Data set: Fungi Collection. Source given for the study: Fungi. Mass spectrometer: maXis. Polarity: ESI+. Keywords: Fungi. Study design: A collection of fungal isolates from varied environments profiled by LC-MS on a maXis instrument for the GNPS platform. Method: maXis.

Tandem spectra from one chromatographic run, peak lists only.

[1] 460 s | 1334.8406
653.447 Th / 29
675.433 Th / 547
676.438 Th / 1000
677.440 Th / 681
678.440 Th / 214
679.448 Th / 38
681.413 Th / 41
681.915 Th / 43
682.410 Th / 48
1329.870 Th / 37
1330.892 Th / 30

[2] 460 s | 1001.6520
346.205 Th / 38
672.429 Th / 1000
672.630 Th / 22
672.927 Th / 738
673.429 Th / 356
673.931 Th / 148
674.436 Th / 73
674.921 Th / 31
675.946 Th / 31
676.405 Th / 27
676.457 Th / 29

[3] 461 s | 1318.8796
653.450 Th / 1000
654.447 Th / 206
661.415 Th / 316
662.419 Th / 249
664.439 Th / 951
664.936 Th / 866
665.435 Th / 688
665.934 Th / 277
670.476 Th / 162
672.424 Th / 499
672.923 Th / 217
675.436 Th / 575
676.438 Th / 318
991.154 Th / 174

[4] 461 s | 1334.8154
653.445 Th / 39
675.433 Th / 611
676.436 Th / 1000
677.436 Th / 621
678.441 Th / 233
679.442 Th / 45
681.409 Th / 35
681.911 Th / 43
682.405 Th / 36
682.912 Th / 29
1329.881 Th / 96
1330.892 Th / 86
1331.900 Th / 22

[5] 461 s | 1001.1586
672.424 Th / 1000
672.928 Th / 650
673.425 Th / 335
673.930 Th / 113
674.422 Th / 55
674.920 Th / 23
675.419 Th / 46

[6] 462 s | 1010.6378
355.192 Th / 130
356.685 Th / 127
498.357 Th / 128
625.448 Th / 119
653.459 Th / 1000
654.458 Th / 326
681.396 Th / 279
681.901 Th / 127
682.415 Th / 208
682.914 Th / 210
709.386 Th / 206
710.362 Th / 132
711.371 Th / 134
715.383 Th / 123

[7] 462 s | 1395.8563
675.416 Th / 373
675.432 Th / 426
675.442 Th / 480
676.443 Th / 147
692.400 Th / 168
697.420 Th / 1000
698.422 Th / 393
737.396 Th / 215
738.407 Th / 305
739.365 Th / 140
739.405 Th / 158
740.372 Th / 186
743.418 Th / 299
744.428 Th / 207

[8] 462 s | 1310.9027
625.454 Th / 61
626.464 Th / 36
653.451 Th / 1000
654.454 Th / 703
655.458 Th / 148
656.460 Th / 32
661.417 Th / 45
675.433 Th / 41

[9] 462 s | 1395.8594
502.308 Th / 126
675.430 Th / 462
676.387 Th / 116
676.444 Th / 250
677.432 Th / 118
697.412 Th / 1000
698.413 Th / 292
699.404 Th / 122
737.391 Th / 210
738.392 Th / 172
739.413 Th / 181
740.405 Th / 123
743.410 Th / 321
744.429 Th / 174

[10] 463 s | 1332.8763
675.431 Th / 1000
676.434 Th / 892
677.438 Th / 198
678.440 Th / 38
1327.873 Th / 40
1328.870 Th / 61
1329.880 Th / 42

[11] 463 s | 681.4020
299.232 Th / 57
323.240 Th / 48
355.191 Th / 47
356.185 Th / 75
476.272 Th / 40
591.340 Th / 82
592.361 Th / 58
653.411 Th / 50
653.445 Th / 49
676.422 Th / 41
677.436 Th / 575
678.440 Th / 1000
679.426 Th / 199
681.412 Th / 91

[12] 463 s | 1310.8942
458.321 Th / 25
625.455 Th / 71
626.462 Th / 40
653.451 Th / 1000
654.454 Th / 535
655.455 Th / 165
656.464 Th / 38
661.417 Th / 116
662.415 Th / 28
675.431 Th / 115
676.437 Th / 43

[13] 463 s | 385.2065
100.116 Th / 86
307.170 Th / 101
325.184 Th / 85
335.209 Th / 79
346.201 Th / 1000
346.699 Th / 558
347.207 Th / 207
348.183 Th / 101
351.162 Th / 112
355.206 Th / 363
355.706 Th / 145
356.215 Th / 79
379.193 Th / 96
385.210 Th / 169

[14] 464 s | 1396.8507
502.291 Th / 78
534.325 Th / 94
675.437 Th / 616
676.430 Th / 271
677.442 Th / 207
697.412 Th / 1000
698.423 Th / 521
699.409 Th / 185
738.382 Th / 113
743.408 Th / 252
744.392 Th / 118
744.442 Th / 114
745.354 Th / 101
1396.854 Th / 88

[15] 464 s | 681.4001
299.234 Th / 54
324.239 Th / 32
355.177 Th / 34
377.206 Th / 44
477.281 Th / 56
564.328 Th / 37
591.361 Th / 60
592.356 Th / 84
605.327 Th / 33
676.424 Th / 62
676.441 Th / 39
677.437 Th / 541
678.439 Th / 1000
679.440 Th / 206

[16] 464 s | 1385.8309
605.337 Th / 76
675.435 Th / 1000
676.438 Th / 469
677.376 Th / 77
677.453 Th / 87
691.392 Th / 89
697.340 Th / 125
697.421 Th / 104
727.367 Th / 77
729.339 Th / 85
733.389 Th / 201
735.405 Th / 121
737.390 Th / 196
1385.833 Th / 152

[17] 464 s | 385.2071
100.114 Th / 99
154.128 Th / 58
319.147 Th / 59
346.199 Th / 1000
346.701 Th / 437
347.202 Th / 92
349.218 Th / 53
351.148 Th / 72
355.209 Th / 431
355.706 Th / 171
356.207 Th / 59
365.166 Th / 54
369.162 Th / 78
383.190 Th / 78

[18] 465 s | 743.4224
389.201 Th / 180
403.210 Th / 328
404.223 Th / 156
476.263 Th / 83
502.282 Th / 95
534.352 Th / 89
589.357 Th / 146
611.351 Th / 118
625.341 Th / 112
675.428 Th / 1000
676.431 Th / 344
677.445 Th / 130
697.405 Th / 619
698.407 Th / 396

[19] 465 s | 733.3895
293.119 Th / 84
299.227 Th / 91
410.211 Th / 108
476.279 Th / 70
589.347 Th / 143
603.383 Th / 84
605.322 Th / 136
619.321 Th / 72
619.365 Th / 93
653.447 Th / 315
654.457 Th / 137
675.430 Th / 1000
676.438 Th / 618
697.388 Th / 111

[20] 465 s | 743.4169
371.192 Th / 90
389.202 Th / 179
403.217 Th / 356
476.270 Th / 93
488.269 Th / 64
502.284 Th / 122
534.345 Th / 95
535.357 Th / 65
675.427 Th / 1000
676.443 Th / 350
677.432 Th / 106
697.413 Th / 848
698.408 Th / 311
699.421 Th / 140

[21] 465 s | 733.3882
228.149 Th / 52
299.238 Th / 59
476.271 Th / 72
589.362 Th / 88
590.350 Th / 57
625.406 Th / 51
653.460 Th / 90
654.438 Th / 58
663.385 Th / 51
675.435 Th / 1000
676.434 Th / 314
677.435 Th / 77
684.396 Th / 57
733.379 Th / 189

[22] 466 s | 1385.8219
675.425 Th / 1000
676.431 Th / 409
677.431 Th / 149
691.392 Th / 107
697.384 Th / 123
697.419 Th / 150
729.402 Th / 100
733.395 Th / 252
734.366 Th / 97
734.400 Th / 102
735.389 Th / 110
737.381 Th / 106
738.408 Th / 112
1385.815 Th / 131

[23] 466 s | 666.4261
299.225 Th / 181
313.250 Th / 260
327.232 Th / 183
338.210 Th / 381
338.713 Th / 316
339.214 Th / 223
341.240 Th / 303
591.334 Th / 229
625.458 Th / 206
639.484 Th / 154
653.450 Th / 793
662.407 Th / 280
663.425 Th / 1000
664.428 Th / 723

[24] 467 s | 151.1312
91.060 Th / 31
94.070 Th / 49
119.077 Th / 23
120.082 Th / 118
134.096 Th / 354
135.104 Th / 1000
136.106 Th / 118
148.109 Th / 45
151.132 Th / 223

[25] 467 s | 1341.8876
668.425 Th / 22
675.433 Th / 688
676.436 Th / 270
677.436 Th / 91
679.442 Th / 24
689.447 Th / 1000
690.448 Th / 451
691.412 Th / 253
692.403 Th / 101
693.354 Th / 29
693.415 Th / 25
1341.887 Th / 48

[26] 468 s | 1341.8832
675.431 Th / 733
676.435 Th / 319
677.439 Th / 64
689.446 Th / 1000
690.448 Th / 372
691.451 Th / 102
692.415 Th / 33
1341.893 Th / 48

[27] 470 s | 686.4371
236.125 Th / 62
353.207 Th / 72
490.288 Th / 392
491.295 Th / 74
562.343 Th / 137
563.343 Th / 50
576.356 Th / 132
603.372 Th / 1000
604.377 Th / 244
617.388 Th / 143
661.449 Th / 74
667.468 Th / 179
668.469 Th / 83
686.440 Th / 184

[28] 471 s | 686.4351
341.243 Th / 44
353.208 Th / 72
490.290 Th / 302
491.288 Th / 74
562.349 Th / 124
576.364 Th / 117
603.374 Th / 1000
604.377 Th / 220
617.387 Th / 140
639.470 Th / 53
661.453 Th / 49
667.461 Th / 169
668.447 Th / 75
686.439 Th / 186

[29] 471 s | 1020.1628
353.211 Th / 49
650.562 Th / 23
683.418 Th / 22
686.444 Th / 1000
686.941 Th / 740
687.119 Th / 23
687.438 Th / 325
687.946 Th / 144
688.443 Th / 74
688.937 Th / 31
689.432 Th / 27
691.027 Th / 25

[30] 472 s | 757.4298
403.219 Th / 399
502.268 Th / 206
502.301 Th / 122
548.372 Th / 104
603.387 Th / 162
625.364 Th / 165
667.465 Th / 111
668.417 Th / 86
689.446 Th / 1000
690.460 Th / 410
691.443 Th / 136
711.427 Th / 800
712.416 Th / 219
713.413 Th / 92

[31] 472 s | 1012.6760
345.214 Th / 287
345.720 Th / 130
346.219 Th / 228
677.576 Th / 83
678.450 Th / 906
678.960 Th / 1000
679.453 Th / 652
679.953 Th / 482
680.445 Th / 190
680.942 Th / 116
686.445 Th / 204
686.954 Th / 91
687.440 Th / 118
689.412 Th / 118

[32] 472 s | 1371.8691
690.415 Th / 32
704.449 Th / 28
705.419 Th / 1000
706.421 Th / 436
707.422 Th / 193
708.407 Th / 63
709.419 Th / 20
1371.850 Th / 26

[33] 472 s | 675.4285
222.110 Th / 38
345.221 Th / 47
345.717 Th / 34
349.201 Th / 50
377.209 Th / 34
449.265 Th / 43
476.271 Th / 133
477.276 Th / 35
490.287 Th / 90
548.336 Th / 37
589.351 Th / 109
603.378 Th / 166
604.379 Th / 64
675.434 Th / 1000

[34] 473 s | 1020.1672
353.195 Th / 52
353.218 Th / 48
667.472 Th / 36
673.790 Th / 33
685.693 Th / 33
686.439 Th / 1000
686.944 Th / 965
687.120 Th / 29
687.441 Th / 372
687.936 Th / 110
688.398 Th / 53
688.462 Th / 77
688.923 Th / 52
689.441 Th / 48

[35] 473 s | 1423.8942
689.450 Th / 744
690.442 Th / 253
691.438 Th / 131
711.428 Th / 1000
712.432 Th / 544
713.434 Th / 166
751.399 Th / 142
752.419 Th / 104
757.437 Th / 242
758.412 Th / 100
758.433 Th / 185
759.446 Th / 89
1377.875 Th / 91
1423.907 Th / 161

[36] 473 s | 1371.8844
689.387 Th / 23
689.469 Th / 22
690.432 Th / 37
705.258 Th / 38
705.421 Th / 1000
705.955 Th / 23
706.421 Th / 390
707.424 Th / 236
708.370 Th / 33
708.420 Th / 38
710.177 Th / 22
1371.864 Th / 30

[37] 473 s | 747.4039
100.117 Th / 87
349.215 Th / 74
353.219 Th / 79
490.293 Th / 69
603.379 Th / 145
667.413 Th / 103
667.429 Th / 82
667.468 Th / 178
668.481 Th / 90
689.443 Th / 1000
690.440 Th / 410
691.454 Th / 123
705.412 Th / 89
747.400 Th / 156

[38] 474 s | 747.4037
415.230 Th / 75
490.278 Th / 55
603.364 Th / 134
619.345 Th / 59
661.419 Th / 50
667.464 Th / 93
675.410 Th / 77
677.385 Th / 49
689.447 Th / 1000
690.456 Th / 294
691.399 Th / 60
691.451 Th / 80
692.453 Th / 60
711.425 Th / 91

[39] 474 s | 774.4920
476.290 Th / 53
548.324 Th / 53
575.334 Th / 189
589.360 Th / 111
603.356 Th / 51
661.399 Th / 89
689.445 Th / 513
690.454 Th / 240
691.447 Th / 83
702.442 Th / 199
703.462 Th / 86
705.406 Th / 103
747.498 Th / 51
774.496 Th / 1000

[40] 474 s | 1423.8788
502.284 Th / 130
689.447 Th / 810
690.444 Th / 331
691.446 Th / 134
711.433 Th / 1000
712.431 Th / 617
713.432 Th / 195
757.407 Th / 249
757.443 Th / 248
758.387 Th / 131
758.440 Th / 128
759.394 Th / 110
759.446 Th / 126
1423.877 Th / 110

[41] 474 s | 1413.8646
502.297 Th / 62
675.461 Th / 101
689.448 Th / 1000
690.446 Th / 509
691.458 Th / 158
711.419 Th / 154
713.420 Th / 67
747.345 Th / 99
747.404 Th / 237
748.407 Th / 130
749.390 Th / 125
753.455 Th / 86
1410.901 Th / 68
1413.867 Th / 110

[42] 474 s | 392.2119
100.107 Th / 94
168.136 Th / 141
321.183 Th / 106
352.181 Th / 108
353.208 Th / 1000
353.710 Th / 794
354.211 Th / 272
355.206 Th / 103
356.219 Th / 85
362.216 Th / 234
362.710 Th / 151
365.178 Th / 89
376.306 Th / 114
383.165 Th / 140

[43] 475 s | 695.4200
299.234 Th / 52
423.228 Th / 52
491.286 Th / 88
492.296 Th / 81
493.310 Th / 76
604.353 Th / 94
605.320 Th / 80
605.386 Th / 103
606.377 Th / 99
690.441 Th / 87
691.443 Th / 1000
692.452 Th / 976
693.459 Th / 179
695.413 Th / 75

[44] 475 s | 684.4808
100.112 Th / 174
277.156 Th / 267
299.234 Th / 233
313.255 Th / 193
341.242 Th / 212
353.201 Th / 175
377.208 Th / 237
490.291 Th / 1000
557.365 Th / 179
576.346 Th / 216
576.369 Th / 202
603.375 Th / 952
667.465 Th / 727
668.469 Th / 627

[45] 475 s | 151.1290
91.052 Th / 21
106.069 Th / 36
117.049 Th / 22
117.066 Th / 34
120.083 Th / 123
122.059 Th / 44
122.101 Th / 22
133.072 Th / 21
134.097 Th / 564
135.104 Th / 1000
136.107 Th / 161
137.107 Th / 24
151.130 Th / 237

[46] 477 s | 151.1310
93.063 Th / 37
94.063 Th / 32
107.065 Th / 38
107.081 Th / 36
108.076 Th / 34
119.063 Th / 26
120.083 Th / 189
122.091 Th / 49
132.093 Th / 33
134.097 Th / 370
135.105 Th / 1000
136.106 Th / 106
149.130 Th / 27
151.129 Th / 212

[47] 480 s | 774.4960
335.200 Th / 11
376.223 Th / 16
448.270 Th / 14
476.275 Th / 12
575.336 Th / 57
576.328 Th / 23
589.347 Th / 31
590.359 Th / 11
647.402 Th / 26
661.418 Th / 15
702.443 Th / 104
703.443 Th / 44
746.501 Th / 20
774.499 Th / 1000

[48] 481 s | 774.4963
376.205 Th / 28
476.269 Th / 19
575.341 Th / 62
576.335 Th / 34
589.357 Th / 24
647.393 Th / 18
647.405 Th / 30
661.426 Th / 22
689.435 Th / 16
702.435 Th / 123
703.443 Th / 50
704.447 Th / 15
718.372 Th / 14
774.496 Th / 1000

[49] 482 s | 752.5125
100.114 Th / 185
199.182 Th / 283
227.173 Th / 187
228.157 Th / 194
281.221 Th / 102
285.214 Th / 194
286.211 Th / 99
299.234 Th / 438
327.227 Th / 670
328.232 Th / 151
398.298 Th / 377
440.309 Th / 146
724.510 Th / 123
752.510 Th / 1000

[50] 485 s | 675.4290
222.100 Th / 44
349.201 Th / 62
449.261 Th / 45
476.268 Th / 120
490.285 Th / 134
491.287 Th / 51
548.312 Th / 64
548.324 Th / 42
562.338 Th / 72
589.356 Th / 103
603.374 Th / 211
604.374 Th / 105
605.339 Th / 43
675.426 Th / 1000

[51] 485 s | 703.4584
168.085 Th / 39
349.210 Th / 73
391.217 Th / 76
458.293 Th / 48
504.267 Th / 141
504.307 Th / 102
505.305 Th / 78
506.310 Th / 55
590.333 Th / 50
617.386 Th / 202
618.372 Th / 84
659.281 Th / 64
701.450 Th / 54
703.460 Th / 1000

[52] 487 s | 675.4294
222.108 Th / 79
277.151 Th / 46
349.212 Th / 75
377.205 Th / 53
450.250 Th / 38
476.269 Th / 130
490.287 Th / 119
548.326 Th / 67
562.345 Th / 50
589.353 Th / 112
590.350 Th / 42
603.377 Th / 189
604.368 Th / 98
675.432 Th / 1000

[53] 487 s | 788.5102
184.081 Th / 26
376.195 Th / 23
589.360 Th / 97
590.336 Th / 33
603.372 Th / 35
604.383 Th / 33
661.411 Th / 35
675.412 Th / 26
702.391 Th / 31
703.402 Th / 30
716.424 Th / 64
716.463 Th / 78
717.468 Th / 33
788.513 Th / 1000

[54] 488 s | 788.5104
222.106 Th / 24
390.222 Th / 27
562.299 Th / 24
589.354 Th / 78
590.366 Th / 27
661.404 Th / 34
676.429 Th / 23
702.435 Th / 63
703.441 Th / 25
716.443 Th / 124
717.390 Th / 23
717.458 Th / 36
718.422 Th / 25
788.512 Th / 1000

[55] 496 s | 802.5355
150.056 Th / 56
150.124 Th / 58
462.230 Th / 49
504.274 Th / 57
504.320 Th / 53
603.355 Th / 98
604.372 Th / 59
605.366 Th / 79
675.418 Th / 61
716.417 Th / 140
717.440 Th / 73
730.456 Th / 55
732.440 Th / 50
802.531 Th / 1000

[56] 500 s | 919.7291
150.135 Th / 252
317.199 Th / 310
319.231 Th / 215
623.511 Th / 194
637.478 Th / 310
638.433 Th / 257
638.473 Th / 171
639.492 Th / 354
677.940 Th / 236
790.005 Th / 208
915.690 Th / 271
916.695 Th / 327
917.719 Th / 493
919.722 Th / 1000

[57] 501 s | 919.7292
317.187 Th / 240
319.220 Th / 263
321.213 Th / 207
637.453 Th / 235
639.497 Th / 349
640.465 Th / 172
658.997 Th / 179
677.977 Th / 198
789.995 Th / 319
915.628 Th / 292
915.707 Th / 214
916.686 Th / 371
917.726 Th / 394
919.725 Th / 1000

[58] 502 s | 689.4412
236.099 Th / 99
277.148 Th / 99
362.167 Th / 71
444.262 Th / 125
463.265 Th / 91
490.291 Th / 219
491.278 Th / 79
495.279 Th / 100
576.356 Th / 81
603.376 Th / 248
604.357 Th / 70
604.397 Th / 178
605.399 Th / 79
689.446 Th / 1000

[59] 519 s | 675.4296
222.110 Th / 46
277.155 Th / 56
349.215 Th / 75
377.207 Th / 71
476.280 Th / 94
477.278 Th / 38
490.294 Th / 112
548.320 Th / 57
562.348 Th / 52
589.349 Th / 50
590.366 Th / 56
603.371 Th / 164
604.366 Th / 42
675.426 Th / 1000

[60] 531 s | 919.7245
318.204 Th / 642
319.221 Th / 485
320.233 Th / 608
565.974 Th / 505
635.480 Th / 476
637.463 Th / 520
639.501 Th / 426
640.483 Th / 451
677.975 Th / 568
678.993 Th / 471
789.967 Th / 1000
915.738 Th / 436
916.647 Th / 539
917.704 Th / 995
